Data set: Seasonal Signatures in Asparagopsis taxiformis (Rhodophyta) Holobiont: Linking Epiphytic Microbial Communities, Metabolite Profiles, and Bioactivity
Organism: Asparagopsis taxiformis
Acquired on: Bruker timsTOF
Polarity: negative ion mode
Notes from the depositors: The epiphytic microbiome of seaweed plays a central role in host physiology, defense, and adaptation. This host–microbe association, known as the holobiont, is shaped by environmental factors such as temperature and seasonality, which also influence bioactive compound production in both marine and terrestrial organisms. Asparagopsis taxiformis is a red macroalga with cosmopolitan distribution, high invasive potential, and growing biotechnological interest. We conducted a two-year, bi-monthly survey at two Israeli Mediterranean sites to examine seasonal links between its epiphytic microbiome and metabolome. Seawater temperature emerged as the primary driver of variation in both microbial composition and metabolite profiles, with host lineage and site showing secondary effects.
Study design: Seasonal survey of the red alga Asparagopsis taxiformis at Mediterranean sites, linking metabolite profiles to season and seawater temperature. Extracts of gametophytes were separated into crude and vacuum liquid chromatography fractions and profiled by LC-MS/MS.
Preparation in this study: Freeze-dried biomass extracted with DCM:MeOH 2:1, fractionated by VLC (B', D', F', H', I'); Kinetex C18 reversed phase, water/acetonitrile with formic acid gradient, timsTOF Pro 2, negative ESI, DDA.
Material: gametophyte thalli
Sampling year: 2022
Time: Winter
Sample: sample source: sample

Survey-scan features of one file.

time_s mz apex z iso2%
872 375.2941 2.1e3 - -
872 702.5997 1.6e3 - -
872 719.3190 1.6e3 - -
872 679.5488 1.4e3 - -
872 587.3398 1.2e3 - -
873 511.3600 2.7e3 - -
873 617.4829 1.6e3 - -
873 325.3113 1.6e3 - -
874 409.2653 2.7e3 - -
874 740.6412 2.1e3 1 -
874 700.3251 1.6e3 - -
874 719.5984 1.6e3 - -
874 261.0604 1.5e3 - -
874 134.8948 1.5e3 - -
875 510.3646 2.6e3 - -
875 221.0673 1.4e3 - -
876 154.9476 2.7e3 - -
876 172.9581 2.2e3 - -
876 776.5402 1.4e3 - -
877 690.5813 1.9e3 - -
877 811.5129 1.6e3 - -
877 808.5330 1.5e3 - -
878 654.6052 1.8e3 - -
879 172.8432 2.0e3 - -
879 116.9623 1.4e3 - -
880 156.9549 1.8e3 - -
883 690.2842 1.9e3 - -
884 682.6293 1.5e3 - -
886 762.5444 1.3e3 - -
891 354.8603 1.2e3 - -
892 248.8956 1.1e3 - -
